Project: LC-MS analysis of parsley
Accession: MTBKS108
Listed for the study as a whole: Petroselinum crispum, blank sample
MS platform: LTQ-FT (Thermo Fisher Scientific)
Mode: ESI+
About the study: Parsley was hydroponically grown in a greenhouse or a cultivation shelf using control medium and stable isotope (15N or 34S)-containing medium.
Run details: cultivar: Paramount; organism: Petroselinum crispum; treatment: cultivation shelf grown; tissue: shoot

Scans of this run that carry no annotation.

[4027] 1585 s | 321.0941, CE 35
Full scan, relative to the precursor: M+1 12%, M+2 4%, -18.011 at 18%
312.1267  22
304.0396  16
303.1178  100
291.1489  11
277.3254  4
275.0440  76
261.0965  53
255.0109  13
243.0656  9
236.2325  34
230.9426  5
218.9980  16
201.0777  10
200.0651  4
187.0792  5
173.1044  9
163.0086  35
159.0549  24
149.0434  6
145.0509  14
127.0932  7
123.0717  3

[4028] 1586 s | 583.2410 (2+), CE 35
719.4935  27
664.1410  33
663.4954  26
575.3452  41
566.4916  50
565.2936  75
548.3676  36
539.3084  29
538.0889  62
482.3969  54
472.4099  75
455.0234  100
434.2251  44
422.0284  73
405.3049  28
402.2919  27
391.9575  48
376.3405  27
362.2472  35
359.1979  27
341.9807  31
274.6592  33

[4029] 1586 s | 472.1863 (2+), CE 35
499.1548  7
454.2533  1
439.1699  3
362.4210  2
361.0660  100
331.0559  3
310.0959  2
250.0772  5
163.0514  1

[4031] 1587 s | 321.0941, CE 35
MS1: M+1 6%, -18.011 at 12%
312.0600  7
303.9830  8
303.0999  63
300.9066  16
291.1202  32
285.1291  12
275.0730  100
261.0034  48
259.1345  6
242.9729  6
236.0393  25
233.9191  7
231.0749  9
218.9408  28
214.9428  18
210.1524  25
204.9797  16
177.2100  5
162.9757  9
159.1345  12
144.9650  14
127.0293  7

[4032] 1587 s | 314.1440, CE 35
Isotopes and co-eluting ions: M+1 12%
296.7979  100
296.0999  15
295.3397  5
268.2850  1
242.0059  1
226.1813  1
180.0303  2
152.0586  5
134.9568  49
120.9734  9

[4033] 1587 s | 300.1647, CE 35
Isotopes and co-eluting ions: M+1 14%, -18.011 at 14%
290.8003  2
286.0187  3
282.8279  41
282.0595  18
281.1942  6
254.1755  2
246.1008  5
203.9799  2
162.0562  2
138.0663  20
120.9896  100
103.0088  5

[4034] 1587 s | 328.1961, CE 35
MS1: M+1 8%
311.1605  3
310.2774  10
309.3113  6
297.1444  1
292.9493  2
292.2105  1
282.9636  4
281.9226  3
271.2789  4
269.3297  1
251.9409  2
239.2610  1
216.0397  1
196.1561  2
149.0671  2
121.0552  100
103.0293  7

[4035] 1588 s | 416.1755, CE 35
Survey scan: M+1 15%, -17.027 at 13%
407.3517  1
398.9067  6
398.2838  7
396.7923  2
380.4042  2
372.2254  1
370.1254  2
356.0364  3
339.0430  100
338.3425  23
321.0239  66
320.2361  12
304.2469  1
302.8479  3
222.8386  4
166.0737  1
162.9873  8

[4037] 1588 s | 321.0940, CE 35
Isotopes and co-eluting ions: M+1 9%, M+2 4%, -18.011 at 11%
312.0820  28
303.2979  83
301.1051  14
292.9886  12
285.0814  9
278.7907  16
275.0109  100
273.1517  15
261.0669  77
257.3167  10
242.9547  18
236.0527  33
219.0319  28
214.9307  15
210.1619  8
204.9848  8
201.0569  18
199.9557  14
167.0571  9
163.0094  12
159.1443  28
144.9841  24

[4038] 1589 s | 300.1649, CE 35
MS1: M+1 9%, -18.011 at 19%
286.1677  1
282.6942  51
281.9089  8
281.1857  3
246.1498  3
162.1526  1
138.0647  11
121.0030  100
102.9804  5
88.9689  1

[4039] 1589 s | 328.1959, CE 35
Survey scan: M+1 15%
319.0406  2
310.2972  6
292.2822  2
283.3160  1
281.9200  3
239.0229  1
194.0281  1
180.0508  1
166.0464  2
149.0410  2
121.0457  100
116.1523  1
103.0512  11

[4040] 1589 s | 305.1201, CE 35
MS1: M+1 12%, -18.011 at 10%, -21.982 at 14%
296.0888  3
290.2371  3
287.0860  19
286.1995  12
270.1803  3
269.2549  4
261.0571  4
259.1663  2
258.0164  2
245.1550  2
238.9305  2
232.9554  3
231.9984  3
216.8945  3
204.0875  3
203.1059  13
199.0914  3
185.0925  11
175.1345  2
154.9261  2
143.0456  100
124.0207  3

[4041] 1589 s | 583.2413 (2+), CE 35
837.3135  16
566.9206  21
566.2003  100
551.3111  43
548.7654  16
541.5915  16
455.3009  34
437.2134  18
423.5095  19
422.3140  28
421.3327  19
407.1411  22
362.0067  17
348.1219  28
336.0985  22
320.2220  26
318.0804  17
317.4098  17
314.3689  17
286.0693  23
283.3619  17
251.2497  19

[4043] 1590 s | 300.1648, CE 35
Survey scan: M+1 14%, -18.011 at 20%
246.0893  3
162.0305  1
138.0418  10
121.0323  100
103.0482  4
89.0370  2

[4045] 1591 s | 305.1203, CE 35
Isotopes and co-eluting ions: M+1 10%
287.1142  15
281.8796  3
280.7806  3
276.2521  1
274.1912  2
269.1932  2
264.0737  2
259.0271  2
258.2551  2
247.1338  3
245.1904  3
241.1415  2
237.9182  3
226.8742  2
217.8443  2
216.9411  2
214.7717  5
203.0414  15
185.0499  12
166.0744  2
143.0632  100
129.9959  1

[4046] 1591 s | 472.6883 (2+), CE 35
499.1768  8
454.1180  2
439.0755  3
361.6779  10
361.0293  100
330.9868  3
309.7751  1
249.9673  6
222.9447  2

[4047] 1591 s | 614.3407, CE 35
598.0574  39
596.4720  100
589.6556  64
567.8991  33
526.0285  43
491.3857  30
488.0578  24
485.0925  40
481.9763  72
465.8383  33
464.0024  45
460.8433  41
437.9305  36
434.1591  43
427.2119  64
411.4026  29
370.1801  37
367.1263  28
361.8400  24
358.3756  29
350.2639  50
276.1659  33

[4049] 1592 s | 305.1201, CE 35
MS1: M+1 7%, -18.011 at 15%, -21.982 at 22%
296.9362  2
295.8571  2
288.1513  2
287.1638  13
286.1719  8
270.3242  2
268.9817  4
263.9936  2
263.0483  2
259.0449  1
247.0703  2
239.1375  3
238.0199  2
221.2153  2
213.8520  2
205.1454  2
202.9509  19
185.0851  10
174.9377  2
146.9706  2
144.1257  4
143.0390  100

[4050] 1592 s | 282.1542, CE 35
272.8367  5
269.1255  4
264.9112  36
264.1597  54
250.1541  5
247.2868  7
246.2238  17
241.0171  8
236.9209  4
236.1391  3
234.1625  5
225.2357  4
222.2208  4
209.1700  4
208.1590  3
194.9871  3
192.0854  3
136.1190  9
120.1257  10
117.8920  3
103.0165  28
84.9224  100

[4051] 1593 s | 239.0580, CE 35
220.9948  100
150.9422  2
133.0075  5
101.0218  5
83.0134  1

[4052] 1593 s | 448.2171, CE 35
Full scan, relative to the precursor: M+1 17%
430.1778  4
429.2701  2
412.4827  1
402.2700  1
338.9362  2
337.1409  2
332.3771  1
286.1669  1
282.7708  1
251.0125  2
166.0293  100

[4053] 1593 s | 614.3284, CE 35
604.7994  52
603.5165  45
597.1782  31
596.3179  100
594.8108  20
578.5025  33
570.2552  69
553.8995  19
553.2237  24
539.2482  16
518.6272  49
502.6537  17
482.2203  23
462.8503  16
456.1185  20
438.0676  27
424.0551  16
392.1391  82
390.2559  38
327.2037  16
310.2361  19
229.7681  15

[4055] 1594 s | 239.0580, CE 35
220.9908  100
150.9757  2
132.9777  5
100.9487  4
83.0032  1

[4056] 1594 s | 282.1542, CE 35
273.7786  9
272.7237  8
265.1667  14
264.0575  100
263.0929  6
258.8506  5
254.0851  5
246.8671  8
245.7773  15
238.1188  10
236.1107  11
226.1297  6
219.9928  5
215.1937  5
195.9133  5
169.8938  5
162.1573  7
157.1021  5
119.8489  8
103.0258  22
100.9750  5
84.9528  93

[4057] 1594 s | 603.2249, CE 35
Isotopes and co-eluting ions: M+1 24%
586.1036  48
585.3174  62
584.4636  71
567.8506  25
567.2084  60
559.4839  40
557.0670  53
542.4749  26
512.3306  21
492.0566  100
483.9189  22
473.2610  18
470.7961  75
441.0547  64
420.4000  26
411.0479  24
399.3809  20
381.0361  69
364.0939  25
337.2639  27
322.9753  39
308.1589  18

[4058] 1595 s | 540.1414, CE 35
523.2941  1
522.2252  9
504.2513  1
494.2625  1
465.1357  13
447.2737  1
411.1877  100
393.1624  5
375.0690  1
336.0745  35
319.0226  2
317.9652  4
308.1439  12
233.1324  5
216.0317  1
215.0574  1
179.0582  2

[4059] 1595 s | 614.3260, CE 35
596.2437  100
595.1109  22
592.5942  19
591.3771  22
578.4153  21
567.8776  31
554.4155  19
533.5439  16
525.7905  22
523.1467  20
514.9327  17
482.5594  23
481.0003  16
465.7336  12
452.3568  16
433.9941  13
424.2172  11
415.0996  20
411.1401  12
397.4211  25
392.9667  11
357.2953  12

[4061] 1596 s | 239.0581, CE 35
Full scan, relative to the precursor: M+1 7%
221.0072  100
150.9623  2
133.0152  5
101.0124  6
82.9924  1

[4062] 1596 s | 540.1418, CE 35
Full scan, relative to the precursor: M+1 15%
522.1872  10
465.2014  12
447.1089  2
411.1252  100
402.0520  1
393.2466  4
336.1013  32
319.0631  2
317.9867  4
308.2103  10
233.0361  5
179.0435  2

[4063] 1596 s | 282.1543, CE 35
272.7493  5
271.0040  2
265.2122  7
264.1816  100
254.3178  5
246.8281  3
246.1802  11
244.9806  2
241.1089  3
239.0296  3
237.9316  4
236.1583  16
231.8684  3
199.9127  5
190.0456  3
162.1414  4
153.1541  2
138.9438  2
136.0744  4
120.0237  11
103.0778  9
85.0651  78

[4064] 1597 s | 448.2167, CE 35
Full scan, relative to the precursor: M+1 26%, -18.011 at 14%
430.2027  5
429.1947  2
413.0092  1
402.3432  1
363.2708  1
337.1555  2
332.2367  1
286.1410  1
263.1817  2
262.2729  2
165.9695  100

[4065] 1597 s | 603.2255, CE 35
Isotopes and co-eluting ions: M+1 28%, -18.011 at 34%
586.5248  43
585.4139  33
584.4811  100
582.2371  19
559.3366  24
543.0980  21
541.8860  24
520.8047  58
492.0841  36
470.3391  26
465.3929  20
452.1472  34
441.3224  16
421.3481  16
390.1867  15
389.1944  18
381.1204  53
379.1069  17
365.0623  28
347.1667  16
323.0804  28
296.1596  15

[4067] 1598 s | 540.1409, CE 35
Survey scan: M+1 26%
522.2322  10
504.3115  1
465.1959  14
447.2729  2
411.1476  100
402.1749  1
393.1458  3
336.1014  35
319.0710  2
318.0150  4
308.1504  10
233.1347  5
179.0093  2

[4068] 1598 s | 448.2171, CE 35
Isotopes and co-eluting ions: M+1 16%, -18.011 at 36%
438.4272  1
431.0472  1
430.2682  3
429.3217  1
337.1402  1
315.1926  1
286.1565  2
263.2112  2
184.0998  1
166.0888  100

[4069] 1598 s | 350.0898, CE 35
332.2347  2
187.9876  100
170.0512  13

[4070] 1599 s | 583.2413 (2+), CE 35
702.6658  39
565.9937  100
556.0549  68
545.9196  36
496.0891  45
494.1172  37
486.4276  40
483.6400  43
469.3077  36
455.1401  48
437.0612  39
436.3121  36
427.2374  31
422.3240  52
362.2306  46
361.1662  67
352.1948  55
346.3157  29
341.2579  30
320.0114  29
318.2635  70
302.0803  40

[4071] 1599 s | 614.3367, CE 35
597.4268  33
596.3394  100
595.2230  49
578.2352  62
569.8038  30
568.0631  49
560.8391  67
550.0811  42
525.6558  48
516.0333  31
509.9235  36
476.1485  45
452.2994  84
431.7495  61
412.8740  68
395.8951  43
392.0586  59
390.9861  36
356.0549  29
350.2548  26
348.3873  29
250.2087  26

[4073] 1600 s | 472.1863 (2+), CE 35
499.2016  7
439.0719  3
362.4339  1
361.7274  4
361.0835  100
330.9842  3
250.0201  7
222.8039  2
162.9053  1

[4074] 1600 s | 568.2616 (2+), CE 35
730.3979  10
664.5955  7
559.2949  8
554.1284  6
551.0174  4
550.1974  100
544.8427  8
524.2650  8
508.7202  5
469.8723  4
467.5807  8
438.1708  11
436.3769  4
421.1739  5
405.9404  4
401.2349  5
378.2927  6
363.9713  7
358.4125  12
346.1171  8
320.0933  15
276.0747  5

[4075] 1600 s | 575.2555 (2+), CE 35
557.3123  16
556.3635  16
539.2947  10
538.1630  6
531.2442  6
517.2227  5
486.3263  5
477.5999  4
464.2170  6
457.1687  5
455.0379  7
452.9646  5
442.5025  5
441.7235  4
422.2763  6
412.1898  4
399.0983  44
353.1201  8
337.1575  100
307.2395  4
299.0576  5
271.1232  4

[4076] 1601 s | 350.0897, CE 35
332.2395  2
187.9922  100
170.0527  13

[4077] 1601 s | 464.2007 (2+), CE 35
446.2019  2
445.4233  1
353.0489  100
242.1728  12

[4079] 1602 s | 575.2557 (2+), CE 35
1130.5396  10
566.9337  8
557.2797  35
556.2601  21
531.3610  9
530.4686  9
521.0820  8
514.3193  12
485.2166  10
472.6606  9
467.7364  9
459.4820  10
453.2476  10
443.5105  33
442.5916  8
441.8218  22
399.0481  83
388.3314  10
353.0850  17
337.1100  100
334.8887  8
298.1919  9

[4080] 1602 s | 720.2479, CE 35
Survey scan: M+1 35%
703.5231  52
702.2250  100
691.5510  35
662.8223  54
640.0593  62
619.9976  23
588.1446  53
587.3753  40
569.8638  39
565.4218  19
547.2439  21
538.7582  15
510.2867  19
501.4410  16
498.5825  14
497.4323  19
480.1370  20
430.0485  24
414.2750  28
382.2634  19
371.0465  14
321.3242  45

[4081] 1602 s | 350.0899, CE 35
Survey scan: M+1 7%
332.2607  1
187.9898  100
170.0558  13

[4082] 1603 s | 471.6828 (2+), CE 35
497.1935  5
459.5169  2
454.2526  3
453.0897  6
437.0877  5
425.2667  3
411.1148  16
410.2192  3
409.1403  3
396.1284  1
393.0961  5
369.1055  2
360.1168  100
351.1704  2
350.2280  2
349.1400  1
330.3260  2
309.0946  7
308.3161  4
291.1533  1
249.0293  9
219.1226  1

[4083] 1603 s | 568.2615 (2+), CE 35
703.5877  10
689.7898  5
551.1805  19
550.1785  100
536.9766  7
524.2139  7
522.0646  5
503.4276  5
470.0342  6
468.4298  6
457.6894  7
437.9917  13
436.2009  9
435.2745  10
406.1325  11
358.1550  16
352.0789  14
346.1227  15
345.4240  6
334.5328  9
302.1353  4
218.2063  9

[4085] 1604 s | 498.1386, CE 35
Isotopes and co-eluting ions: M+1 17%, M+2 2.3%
438.0386  100
420.1216  2
401.8734  1
378.0316  17
366.0518  1
360.0609  4
348.1063  2
337.1318  2
336.0057  32
318.1078  2
293.8707  1
276.0612  26

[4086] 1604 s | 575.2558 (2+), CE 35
923.1428  8
867.4792  6
557.4023  33
556.6810  17
551.6283  6
541.6826  7
531.1464  19
502.1844  6
486.4820  10
465.6937  6
460.5554  10
441.0726  4
413.0915  11
399.1243  92
375.3799  9
355.0557  4
353.2018  9
347.3434  5
342.7965  10
337.0021  100
258.0987  5
248.8110  5

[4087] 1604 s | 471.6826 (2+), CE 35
497.1911  7
454.2527  3
453.2219  6
437.1465  2
436.4030  2
411.1433  20
410.1908  4
409.2138  2
393.3994  2
392.7159  3
369.0326  2
361.7852  2
360.6024  17
359.9754  100
357.3368  2
351.2216  2
339.1957  2
324.1146  2
309.1181  10
308.2887  4
307.2668  2
249.0326  6

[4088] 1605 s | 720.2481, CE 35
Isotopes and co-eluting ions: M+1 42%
702.8829  13
702.2061  50
685.6674  15
676.8386  68
651.1937  13
601.9275  31
588.4708  78
587.3405  100
558.5610  18
499.9910  69
481.9204  17
475.5152  16
474.0316  77
455.3936  47
439.1248  19
425.2034  21
379.2899  13
377.1465  70
359.9951  20
350.4199  17
343.0966  30
331.1818  34

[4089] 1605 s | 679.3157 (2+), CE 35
668.0359  29
661.3448  100
660.2988  38
646.4145  23
635.2916  44
619.9863  35
598.0469  60
590.0446  51
589.3230  34
583.6750  45
581.3344  19
550.0312  20
546.1013  42
541.1841  16
516.8487  70
486.1309  62
457.4073  17
418.5694  20
395.2589  41
382.8549  15
314.9363  22
295.2502  17

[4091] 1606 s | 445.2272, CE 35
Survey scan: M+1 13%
435.3924  20
433.5035  14
432.7614  15
427.3439  71
417.3111  13
401.1089  23
381.1545  24
364.2020  13
346.1516  16
333.8522  56
330.0632  19
329.2305  25
324.0483  16
312.2231  100
310.9595  15
287.1660  16
283.1775  60
282.2055  32
281.2113  19
279.8573  23
265.8990  13
178.0883  14

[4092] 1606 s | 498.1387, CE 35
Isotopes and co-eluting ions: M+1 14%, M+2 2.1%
438.0190  100
420.1052  3
408.1024  1
401.8664  2
378.0711  18
360.0733  5
348.0104  2
337.0325  2
336.0011  33
318.0591  2
276.1074  24

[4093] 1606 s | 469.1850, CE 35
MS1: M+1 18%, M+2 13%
451.1893  5
409.0700  100
391.0111  25
373.0440  1
366.9896  10
361.0700  1
358.0171  1
349.1208  21
331.0250  3
318.9900  3
312.9958  1
306.9562  32
288.9987  4
265.0453  1
246.9728  10
229.0672  3

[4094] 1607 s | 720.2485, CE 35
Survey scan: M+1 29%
702.2736  44
701.4548  19
684.2784  18
683.1583  27
674.6354  52
666.2834  22
626.3434  47
621.4382  46
588.1684  57
587.5348  98
571.1561  45
515.2617  20
506.6198  23
498.3691  100
497.1683  46
482.2079  67
481.2473  21
475.3795  63
434.1044  51
410.1426  46
377.2231  33
350.2823  21

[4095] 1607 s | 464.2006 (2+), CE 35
446.1654  1
420.2542  1
353.1062  100
348.2795  1
242.1102  14

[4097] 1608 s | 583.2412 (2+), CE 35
920.7690  24
747.1794  95
565.4116  46
564.7013  52
547.5263  26
543.3999  47
538.8870  21
537.6070  29
514.2870  30
468.3950  22
461.1367  31
460.3193  100
453.6862  22
434.2114  23
432.2510  34
425.1610  37
420.7109  22
407.2805  68
361.1536  94
360.1205  74
359.1102  50
251.4052  21

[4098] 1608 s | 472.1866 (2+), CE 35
499.1133  7
439.0501  3
361.8442  4
361.0133  100
331.0939  4
309.8496  2
250.0526  8
222.8876  1
220.0160  1
163.0046  1

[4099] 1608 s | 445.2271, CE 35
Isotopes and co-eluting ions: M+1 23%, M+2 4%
435.9277  18
429.2154  13
427.2262  100
426.3361  58
415.8783  22
409.3206  13
400.2924  51
361.2503  12
358.2951  13
356.9743  13
334.0748  55
333.1711  29
331.2267  17
330.1700  21
312.1790  51
311.2128  23
283.0983  67
282.1664  69
281.1671  17
280.1664  40
247.0961  23
230.0594  21

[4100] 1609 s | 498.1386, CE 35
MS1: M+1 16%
438.0258  100
420.1049  3
408.0888  1
402.0678  1
378.0169  17
360.1718  4
348.0286  3
337.1425  3
335.9810  33
318.0620  2
275.9833  27

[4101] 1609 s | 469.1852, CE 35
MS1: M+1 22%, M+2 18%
451.0149  7
433.1367  1
409.0285  100
391.0301  24
372.9887  2
367.0119  11
360.9862  2
349.1410  16
331.1148  5
318.9202  2
313.1069  1
306.9347  31
288.9479  4
276.9607  1
265.0498  2
246.9998  9
229.0496  3

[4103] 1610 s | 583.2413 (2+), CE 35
800.3890  23
787.1195  32
575.6002  62
565.6511  25
564.4996  78
547.2328  22
536.5810  33
503.9131  35
470.9321  27
466.7980  42
453.7463  46
451.2228  24
419.9412  28
407.1116  41
390.8427  33
385.3909  19
374.3726  19
360.9769  100
358.9711  73
334.2231  27
315.1376  20
304.2258  21
